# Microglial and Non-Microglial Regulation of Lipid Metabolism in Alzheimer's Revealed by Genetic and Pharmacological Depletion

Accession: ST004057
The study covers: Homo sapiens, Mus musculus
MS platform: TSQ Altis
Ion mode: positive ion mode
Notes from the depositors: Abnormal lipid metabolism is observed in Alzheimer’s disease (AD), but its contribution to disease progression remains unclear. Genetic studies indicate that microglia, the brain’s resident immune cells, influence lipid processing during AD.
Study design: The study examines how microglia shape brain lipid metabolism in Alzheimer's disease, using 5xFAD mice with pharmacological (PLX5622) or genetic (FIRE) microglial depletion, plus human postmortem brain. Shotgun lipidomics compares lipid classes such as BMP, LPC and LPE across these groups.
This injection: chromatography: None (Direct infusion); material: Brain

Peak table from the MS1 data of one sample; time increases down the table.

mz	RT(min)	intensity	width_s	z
975.7	0.04	1.5e5	2	-
533.6	0.05	3.5e5	3	-
521.4	0.08	2.7e5	3	-
620.7	0.09	3.8e5	3	-
884.0	0.09	2.6e5	7	-
935.1	0.10	1.8e5	2	-
688.0	0.11	3.8e5	15	-
727.9	0.12	3.4e5	6	-
924.0	0.12	2.9e5	5	-
609.9	0.13	3.5e5	21	-
960.9	0.13	3.4e5	5	-
906.9	0.13	3.0e5	8	-
878.3	0.13	3.7e5	5	1
684.8	0.13	3.4e5	8	-
991.0	0.13	3.3e5	6	-
989.2	0.13	2.9e5	4	-
993.3	0.13	2.9e5	6	-
996.7	0.14	3.8e5	10	-
995.3	0.14	2.4e5	4	-
533.9	0.15	3.6e5	6	-
972.8	0.15	3.5e5	9	-
895.0	0.15	3.3e5	6	-
987.9	0.15	2.7e5	4	-
650.7	0.15	2.4e5	7	-
860.0	0.16	3.8e5	2	-
825.0	0.16	3.6e5	5	-
900.0	0.16	3.4e5	9	-
984.1	0.16	3.4e5	7	-
602.7	0.16	3.2e5	3	-
977.2	0.16	3.1e5	9	-
995.7	0.16	2.8e5	6	-
893.9	0.16	2.6e5	4	-
954.0	0.17	3.8e5	7	-
989.9	0.17	3.5e5	15	-
541.5	0.18	2.7e5	3	-
871.8	0.18	3.5e5	10	-
939.6	0.18	3.5e5	16	-
859.2	0.18	3.5e5	8	-
934.0	0.18	3.1e5	2	-
949.7	0.19	3.7e5	11	-
610.7	0.19	3.5e5	4	-
971.9	0.19	2.6e5	7	-
958.5	0.19	2.5e5	8	-
684.4	0.20	3.6e5	11	-
858.3	0.20	3.6e5	7	-
588.6	0.20	3.1e5	7	-
516.6	0.20	3.0e5	5	-
965.0	0.20	2.8e5	6	-
628.6	0.21	3.5e5	6	-
665.6	0.21	3.1e5	9	-
511.5	0.21	3.0e5	5	-
584.7	0.22	3.6e5	8	-
952.9	0.22	3.5e5	11	-
540.5	0.22	3.0e5	5	-
963.1	0.23	3.7e5	7	-
942.3	0.23	3.1e5	13	-
691.0	0.23	3.1e5	9	-
557.7	0.23	2.9e5	5	-
921.8	0.23	2.9e5	7	-
926.3	0.24	3.8e5	9	-
891.5	0.24	3.7e5	4	-
602.4	0.24	3.5e5	7	-
721.8	0.24	3.4e5	6	-
666.0	0.24	3.2e5	15	-
968.0	0.24	2.7e5	8	-
886.5	0.25	3.8e5	3	-
664.7	0.25	3.6e5	8	-
854.0	0.25	3.5e5	7	-
998.1	0.25	3.4e5	8	-
966.1	0.25	3.2e5	6	-
989.1	0.25	3.1e5	5	-
993.4	0.25	2.7e5	5	-
988.1	0.25	2.5e5	3	-
713.8	0.25	2.2e5	4	-
925.3	0.26	3.7e5	17	-
551.8	0.26	3.6e5	12	-
895.9	0.26	3.6e5	10	-
577.9	0.26	3.5e5	16	-
581.8	0.26	3.5e5	11	-
905.0	0.26	3.3e5	9	-
504.2	0.26	2.9e5	7	-
672.8	0.27	3.6e5	8	-
980.7	0.27	3.6e5	27	-
652.8	0.27	3.5e5	4	-
514.4	0.27	3.5e5	5	-
520.0	0.27	3.5e5	10	-
874.1	0.27	2.7e5	3	-
515.4	0.28	3.8e5	7	-
972.5	0.28	3.5e5	21	-
728.0	0.28	3.2e5	4	-
810.9	0.28	2.8e5	4	-
582.2	0.28	2.4e5	4	-
553.4	0.28	3.7e5	5	-
720.1	0.28	3.7e5	10	-
989.5	0.28	3.7e5	4	-
670.8	0.28	3.6e5	7	-
935.8	0.28	3.4e5	9	-
705.9	0.28	3.2e5	5	-
772.1	0.28	3.0e5	3	-
903.6	0.29	3.8e5	18	-
807.0	0.29	3.7e5	6	-
908.5	0.29	3.7e5	17	-
826.1	0.29	3.6e5	4	-
505.4	0.29	3.2e5	4	-
656.1	0.29	2.9e5	5	-
845.0	0.29	2.8e5	6	-
998.6	0.30	3.8e5	21	-
964.6	0.30	3.6e5	19	-
592.6	0.30	2.9e5	5	-
643.5	0.30	2.8e5	4	-
645.8	0.31	3.8e5	12	-
995.2	0.31	3.7e5	12	1
975.5	0.31	3.7e5	44	-
893.2	0.31	3.6e5	7	-
684.2	0.31	3.3e5	3	-
918.0	0.31	3.3e5	5	-
659.6	0.32	3.7e5	13	-
876.8	0.32	3.6e5	13	-
872.8	0.32	3.6e5	4	-
644.5	0.32	3.3e5	4	-
957.0	0.33	3.8e5	4	-
997.5	0.33	3.7e5	7	-
602.0	0.33	3.4e5	4	-
963.1	0.33	3.1e5	8	-
974.9	0.33	3.1e5	12	-
918.3	0.33	3.9e5	6	-
610.3	0.33	3.8e5	10	-
728.4	0.33	3.7e5	16	-
718.9	0.33	3.5e5	8	-
973.3	0.33	3.4e5	12	-
664.4	0.33	3.4e5	4	-
608.0	0.33	3.3e5	6	-
552.3	0.33	3.3e5	3	-
980.2	0.33	3.2e5	19	-
869.1	0.33	2.8e5	11	-
736.0	0.34	3.8e5	5	-
857.5	0.34	3.8e5	8	-
859.6	0.34	3.7e5	14	-
587.3	0.34	3.6e5	3	-
886.9	0.34	3.5e5	11	-
533.3	0.35	2.9e5	8	-
857.0	0.36	3.8e5	9	-
891.5	0.36	3.8e5	4	-
886.5	0.36	3.7e5	6	-
872.0	0.36	3.7e5	4	-
962.3	0.36	3.3e5	10	-
672.6	0.37	3.7e5	10	-
620.4	0.37	3.7e5	9	-
923.9	0.37	3.3e5	4	-
555.2	0.37	2.8e5	2	-
985.1	0.37	2.8e5	7	-
933.5	0.38	3.6e5	30	-
525.7	0.38	3.2e5	5	-
654.6	0.38	3.5e5	5	-
881.1	0.38	3.5e5	14	-
619.3	0.38	3.4e5	8	-
935.5	0.38	3.2e5	7	-
727.7	0.38	2.7e5	5	-
639.7	0.39	3.8e5	9	-
687.0	0.39	3.5e5	3	-
659.2	0.39	3.3e5	6	-
655.8	0.39	3.3e5	12	-
714.0	0.39	3.0e5	4	-
506.3	0.39	2.9e5	4	-
983.8	0.39	2.8e5	4	-
666.0	0.40	3.8e5	4	-
905.6	0.40	3.7e5	6	-
990.3	0.40	2.8e5	6	1
998.0	0.41	3.6e5	9	-
541.0	0.41	3.5e5	44	-
709.1	0.41	3.3e5	5	-
987.7	0.42	3.5e5	12	-
959.7	0.42	3.3e5	24	-
623.4	0.42	3.0e5	6	-
579.5	0.42	2.9e5	6	-
871.5	0.43	3.8e5	11	-
876.5	0.43	3.7e5	3	-
993.7	0.43	3.6e5	7	-
627.3	0.43	3.6e5	12	-
983.2	0.43	3.3e5	17	-
508.4	0.43	2.5e5	4	-
968.5	0.43	3.8e5	13	1
688.1	0.43	3.7e5	14	-
709.4	0.43	3.6e5	5	-
714.8	0.43	3.2e5	7	-
519.4	0.43	3.1e5	5	-
942.7	0.44	3.8e5	18	-
874.9	0.44	3.8e5	9	-
578.9	0.44	3.7e5	6	-
854.9	0.44	3.7e5	5	-
672.2	0.44	3.4e5	5	-
874.0	0.44	3.4e5	5	-
992.0	0.44	3.3e5	5	-
534.6	0.44	3.2e5	4	-
879.2	0.44	3.1e5	6	-
887.9	0.45	3.7e5	6	-
520.4	0.45	3.6e5	15	-
957.4	0.45	3.6e5	7	-
718.1	0.45	3.6e5	7	-
997.1	0.45	3.1e5	5	-
857.8	0.46	3.7e5	3	-
540.4	0.46	3.6e5	8	-
903.1	0.46	3.5e5	8	-
728.1	0.46	3.2e5	6	-
905.2	0.46	2.8e5	4	-
864.0	0.47	3.4e5	4	-
863.1	0.47	3.1e5	3	-
604.4	0.47	3.0e5	6	-
865.0	0.48	3.9e5	8	-
954.5	0.48	3.8e5	13	-
646.3	0.48	3.7e5	12	-
968.0	0.48	3.4e5	9	-
674.6	0.49	3.8e5	15	-
619.9	0.49	3.6e5	23	-
607.7	0.49	3.5e5	6	-
690.7	0.49	3.4e5	6	-
919.3	0.49	3.4e5	6	-
570.1	0.49	3.2e5	6	-
521.8	0.49	3.1e5	4	-
973.2	0.49	3.7e5	8	-
940.0	0.49	3.5e5	8	-
917.2	0.49	3.4e5	7	-
909.2	0.49	3.3e5	5	-
895.0	0.49	3.0e5	10	-
988.3	0.49	2.8e5	4	-
853.2	0.49	2.7e5	7	-
957.3	0.49	2.3e5	3	-
904.0	0.50	3.3e5	3	-
503.9	0.50	2.3e5	4	-
515.2	0.51	3.7e5	13	-
866.2	0.51	3.7e5	6	-
602.9	0.51	3.6e5	5	-
688.8	0.51	3.6e5	7	-
857.5	0.51	3.5e5	4	-
690.1	0.51	3.5e5	6	-
970.3	0.51	3.3e5	3	-
907.9	0.51	3.3e5	4	-
568.6	0.51	3.1e5	3	-
964.1	0.51	3.0e5	11	-
941.7	0.52	3.5e5	19	-
976.2	0.52	3.1e5	21	-
720.6	0.53	3.8e5	17	-
895.9	0.53	3.7e5	14	-
645.0	0.53	3.7e5	8	-
511.5	0.53	3.6e5	5	-
834.9	0.53	3.4e5	4	-
610.6	0.53	3.3e5	4	-
912.0	0.53	3.3e5	5	-
987.3	0.53	3.2e5	6	-
883.5	0.54	3.9e5	20	-
586.0	0.54	3.8e5	10	-
559.5	0.54	3.6e5	7	-
855.9	0.54	3.4e5	13	-
983.9	0.54	3.3e5	19	-
959.3	0.54	3.2e5	2	-
713.8	0.54	2.9e5	6	-
541.8	0.54	2.8e5	5	-
719.4	0.54	3.7e5	5	-
864.0	0.54	3.7e5	5	-
549.5	0.54	3.4e5	3	-
988.9	0.54	3.4e5	13	-
886.8	0.54	3.3e5	8	-
902.9	0.54	3.0e5	3	-
522.5	0.54	2.2e5	5	-
915.8	0.55	3.6e5	2	-
985.0	0.55	3.5e5	6	1
588.5	0.55	3.5e5	5	-
936.1	0.55	3.1e5	6	-
519.3	0.56	3.8e5	7	-
543.1	0.56	3.6e5	39	-
537.6	0.56	3.6e5	15	-
994.8	0.56	3.4e5	5	-
925.4	0.56	3.3e5	5	-
604.1	0.56	3.2e5	3	-
978.5	0.57	3.8e5	11	-
521.9	0.57	3.6e5	4	-
968.7	0.57	3.4e5	15	-
506.3	0.57	3.1e5	5	-
984.5	0.57	3.1e5	16	-
882.9	0.57	2.8e5	11	-
837.3	0.58	3.6e5	5	-
857.7	0.58	3.6e5	5	-
905.5	0.58	3.5e5	9	-
602.5	0.58	3.4e5	9	-
665.5	0.58	3.3e5	6	-
957.5	0.58	3.0e5	4	-
664.8	0.59	3.9e5	7	-
958.9	0.59	3.9e5	5	-
714.9	0.59	3.8e5	4	-
628.6	0.59	3.7e5	23	-
904.4	0.59	3.6e5	11	-
917.1	0.59	3.5e5	4	-
895.3	0.60	3.8e5	6	-
603.9	0.60	3.8e5	12	-
785.1	0.60	3.8e5	4	-
646.9	0.60	3.8e5	11	-
950.0	0.60	3.8e5	6	-
956.9	0.60	3.6e5	10	-
672.1	0.60	3.6e5	7	-
620.5	0.60	3.5e5	5	-
580.7	0.60	3.4e5	4	-
971.2	0.60	3.4e5	10	1
938.3	0.60	3.2e5	10	-
560.0	0.61	3.9e5	5	-
927.0	0.61	3.2e5	8	-
578.8	0.62	3.9e5	8	-
982.2	0.62	3.9e5	5	-
941.2	0.62	3.9e5	4	-
611.6	0.62	3.7e5	18	-
626.1	0.62	3.7e5	21	-
857.3	0.62	3.7e5	5	-
581.6	0.62	3.6e5	5	-
623.6	0.62	3.1e5	9	-
545.7	0.63	3.6e5	7	-
684.9	0.63	3.5e5	5	-
960.3	0.63	3.4e5	9	-
995.5	0.63	3.3e5	3	-
658.5	0.64	3.8e5	7	-
686.7	0.64	3.6e5	9	-
514.2	0.64	3.4e5	15	-
986.0	0.64	3.3e5	5	-
850.9	0.64	3.1e5	3	-
941.9	0.64	3.8e5	4	1
973.9	0.64	3.7e5	5	-
924.9	0.64	3.6e5	6	-
530.6	0.64	3.6e5	4	-
520.0	0.64	3.5e5	13	-
970.7	0.64	3.4e5	18	-
567.2	0.64	3.3e5	9	-
908.7	0.65	3.8e5	20	-
961.1	0.65	3.7e5	12	-
690.5	0.65	3.5e5	7	-
924.0	0.65	3.4e5	6	-
973.0	0.65	3.2e5	3	-
579.5	0.66	3.7e5	5	-
988.4	0.66	3.7e5	18	-
504.2	0.66	3.0e5	5	-
561.5	0.67	3.4e5	7	-
990.7	0.68	3.7e5	17	-
845.0	0.68	3.3e5	5	-
966.1	0.69	3.7e5	3	-
826.2	0.69	3.5e5	3	-
972.6	0.69	3.4e5	3	-
648.3	0.69	3.2e5	6	-
905.3	0.69	3.2e5	5	-
727.9	0.69	3.1e5	9	-
689.9	0.69	3.0e5	10	-
891.2	0.69	3.5e5	7	-
960.8	0.69	3.2e5	4	-
980.1	0.69	3.2e5	6	-
992.3	0.69	3.1e5	3	-
671.0	0.70	3.8e5	5	-
641.2	0.70	3.7e5	5	-
588.1	0.70	3.3e5	9	-
689.5	0.70	3.2e5	11	-
983.0	0.71	3.7e5	14	-
660.2	0.71	3.5e5	5	-
626.5	0.71	3.5e5	9	-
542.0	0.71	3.3e5	7	-
995.8	0.71	3.2e5	4	-
913.9	0.71	3.2e5	5	-
938.1	0.71	3.2e5	3	-
925.3	0.71	3.1e5	5	-
686.3	0.71	2.7e5	5	-
926.5	0.72	3.7e5	7	-
672.0	0.72	3.6e5	9	-
620.3	0.72	3.2e5	3	-
665.5	0.72	3.1e5	6	-
970.1	0.72	2.8e5	4	-
964.8	0.73	3.7e5	259	-
977.3	0.73	3.6e5	8	-
987.0	0.73	2.7e5	10	-
890.1	0.74	3.8e5	6	-
560.0	0.74	3.7e5	6	-
958.1	0.74	3.6e5	4	-
902.3	0.74	3.6e5	9	-
688.8	0.74	3.4e5	7	-
979.6	0.74	3.3e5	8	-
505.3	0.74	2.9e5	3	-
656.9	0.74	2.8e5	4	-
503.9	0.74	2.6e5	7	-
883.9	0.74	3.8e5	6	-
968.4	0.74	3.7e5	22	-
713.1	0.74	3.6e5	9	-
886.8	0.74	3.3e5	3	-
533.7	0.74	3.3e5	9	-
972.9	0.74	3.3e5	3	-
898.0	0.74	3.2e5	5	-
829.0	0.74	3.1e5	5	-
896.1	0.75	3.9e5	9	-
676.0	0.75	3.8e5	11	-
621.9	0.75	3.8e5	3	-
577.9	0.75	3.7e5	15	-
602.1	0.75	3.6e5	14	-
716.1	0.75	3.5e5	6	-
967.2	0.75	3.4e5	4	-
622.8	0.76	3.9e5	12	-
935.7	0.76	3.8e5	14	-
861.8	0.77	3.7e5	5	-
541.4	0.77	3.6e5	5	-
